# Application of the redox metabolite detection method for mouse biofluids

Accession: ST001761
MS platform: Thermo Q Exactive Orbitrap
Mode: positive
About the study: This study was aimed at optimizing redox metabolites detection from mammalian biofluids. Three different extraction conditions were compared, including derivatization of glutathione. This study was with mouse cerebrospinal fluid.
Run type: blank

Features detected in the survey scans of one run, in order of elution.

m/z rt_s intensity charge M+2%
132.102 811 2.9e4 - -
240.142 811 2.9e4 - -
327.253 811 2.6e4 - -
223.063 811 2.5e4 - -
278.903 811 2.1e4 - -
309.227 811 2.1e4 - -
202.144 813 3.6e4 - -
234.134 813 3.4e4 - -
266.914 813 2.4e4 - -
170.118 815 4.3e4 - -
237.170 815 3.3e4 - -
686.199 815 2.4e4 - -
203.956 815 2.4e4 - -
382.877 815 2.3e4 - -
170.165 815 2.3e4 - -
142.939 815 2.0e4 - -
403.305 817 4.0e4 - -
168.138 817 2.8e4 - -
154.098 817 2.8e4 - -
115.075 817 2.5e4 - -
166.134 817 2.5e4 - -
128.071 817 2.4e4 - -
570.456 817 2.4e4 - -
370.982 817 2.2e4 - -
163.098 817 2.1e4 - -
152.995 817 1.8e4 - -
98.984 819 5.8e4 - -
245.023 819 3.5e4 - -
116.071 819 2.5e4 - -
464.144 819 2.3e4 - -
152.071 819 1.9e4 - -
196.017 821 4.2e4 - -
230.140 821 4.0e4 - -
312.167 821 2.6e4 - -
165.113 824 3.4e4 - -
408.272 824 3.3e4 - -
304.299 824 3.2e4 - -
154.134 824 2.7e4 - -
476.394 824 2.6e4 - -
127.112 824 2.6e4 - -
368.425 824 2.5e4 - -
468.389 824 2.5e4 - -
294.206 824 2.3e4 - -
322.295 826 3.5e4 - -
342.170 826 3.1e4 - -
422.867 826 2.8e4 - -
445.120 826 2.5e4 - -
193.159 826 2.0e4 - -
226.159 828 3.7e4 - -
297.058 828 2.8e4 - -
219.983 828 2.8e4 - -
144.102 828 2.6e4 - -
521.381 828 2.6e4 - -
550.218 828 2.5e4 - -
183.138 828 2.3e4 - -
126.066 828 2.2e4 - -
157.086 830 2.4e4 - -
140.107 830 2.1e4 - -
128.082 830 1.8e4 - -
74.060 832 3.1e4 - -
317.149 832 2.6e4 - -
122.071 832 2.2e4 - -
137.096 832 1.7e4 - -
88.112 835 2.4e4 - -
240.142 837 3.3e4 - -
152.071 837 1.7e4 - -
121.040 839 2.8e4 - -
316.188 839 2.6e4 - -
164.921 839 2.4e4 - -
136.087 839 2.1e4 - -
336.105 839 1.8e4 - -
382.877 843 2.6e4 - -
211.097 843 2.3e4 - -
150.091 843 1.8e4 - -
252.159 844 3.5e4 - -
220.178 844 2.9e4 - -
173.137 844 2.4e4 - -
448.349 844 2.2e4 - -
212.983 846 4.5e4 - -
417.238 846 2.6e4 - -
132.102 846 2.4e4 - -
164.107 846 2.1e4 - -
422.867 847 2.7e4 - -
109.076 847 2.6e4 - -
120.972 847 2.1e4 - -
521.381 847 2.0e4 - -
137.071 847 1.9e4 - -
249.206 847 1.9e4 - -
162.100 847 1.8e4 - -
334.961 847 1.6e4 - -
322.910 849 6.1e4 - -
98.984 849 6.0e4 - -
526.431 849 3.0e4 - -
122.071 849 2.6e4 - -
121.101 849 2.2e4 - -
476.198 849 2.2e4 - -
336.311 849 2.0e4 - -
189.149 850 3.4e4 - -
140.082 850 3.1e4 - -
588.446 850 2.3e4 - -
218.936 850 2.3e4 - -
280.175 850 1.9e4 - -
539.164 850 1.9e4 - -
186.113 850 1.9e4 - -
304.299 852 2.7e4 - -
203.956 852 2.5e4 - -
124.097 852 2.3e4 - -
145.170 852 2.0e4 - -
203.143 852 1.9e4 - -
79.021 853 3.2e4 - -
178.123 853 2.7e4 - -
125.038 853 2.1e4 - -
148.087 853 2.0e4 - -
304.899 855 3.8e4 - -
557.246 855 3.6e4 - -
116.071 855 3.4e4 - -
136.076 855 2.8e4 - -
210.170 855 2.5e4 - -
251.978 855 2.5e4 - -
408.272 855 2.4e4 - -
137.984 855 2.0e4 - -
137.107 855 1.8e4 - -
200.165 856 6.6e4 - -
140.959 856 3.5e4 - -
570.456 856 2.4e4 - -
297.058 856 2.4e4 - -
493.408 856 2.1e4 - -
227.128 856 2.0e4 - -
364.136 856 1.9e4 - -
236.164 856 1.9e4 - -
327.253 858 2.8e4 - -
184.133 858 2.4e4 - -
273.253 858 2.3e4 - -
200.173 858 2.2e4 - -
118.065 858 2.2e4 - -
254.175 859 2.8e4 - -
227.164 859 2.5e4 - -
275.978 859 2.5e4 - -
167.118 859 2.5e4 - -
131.974 859 2.3e4 - -
573.491 859 1.8e4 - -
111.055 861 2.6e4 - -
344.892 861 2.5e4 - -
122.006 861 2.5e4 - -
99.055 861 2.3e4 - -
198.149 861 2.1e4 - -
218.936 861 2.0e4 - -
309.227 861 1.7e4 - -
252.990 862 2.0e4 - -
163.991 864 4.0e4 - -
465.376 864 3.2e4 - -
832.238 864 1.7e4 - -
394.352 865 3.8e4 - -
218.949 865 2.9e4 - -
104.107 865 2.8e4 - -
424.363 865 2.7e4 - -
174.112 865 2.6e4 - -
368.425 865 2.5e4 - -
182.165 865 2.3e4 - -
312.228 865 2.1e4 - -
145.170 865 2.1e4 - -
175.112 865 1.8e4 - -
262.165 867 3.0e4 - -
449.366 867 2.4e4 - -
186.160 867 2.0e4 - -
238.165 867 1.8e4 - -
153.114 868 2.1e4 - -
552.291 868 1.7e4 - -
400.886 870 4.5e4 - -
352.971 870 2.6e4 - -
151.075 870 2.3e4 - -
133.101 870 2.2e4 - -
166.086 870 1.9e4 - -
126.055 870 1.9e4 - -
520.485 870 1.7e4 - -
154.098 871 4.0e4 - -
224.186 871 3.3e4 - -
570.457 871 2.6e4 - -
290.269 871 2.6e4 - -
138.066 871 2.5e4 - -
164.921 871 2.3e4 - -
137.071 871 2.3e4 - -
125.082 871 2.2e4 - -
121.086 871 2.0e4 - -
152.995 871 1.9e4 - -
272.258 871 1.9e4 - -
280.175 871 1.7e4 - -
317.149 873 3.1e4 - -
159.157 873 2.9e4 - -
195.138 873 2.4e4 - -
400.350 873 2.4e4 - -
121.101 873 2.0e4 - -
613.181 873 1.7e4 - -
288.195 873 1.6e4 - -
260.149 873 1.5e4 - -
74.099 874 4.2e4 - -
230.175 874 2.7e4 - -
238.099 874 2.6e4 - -
382.876 874 2.6e4 - -
305.251 874 2.5e4 - -
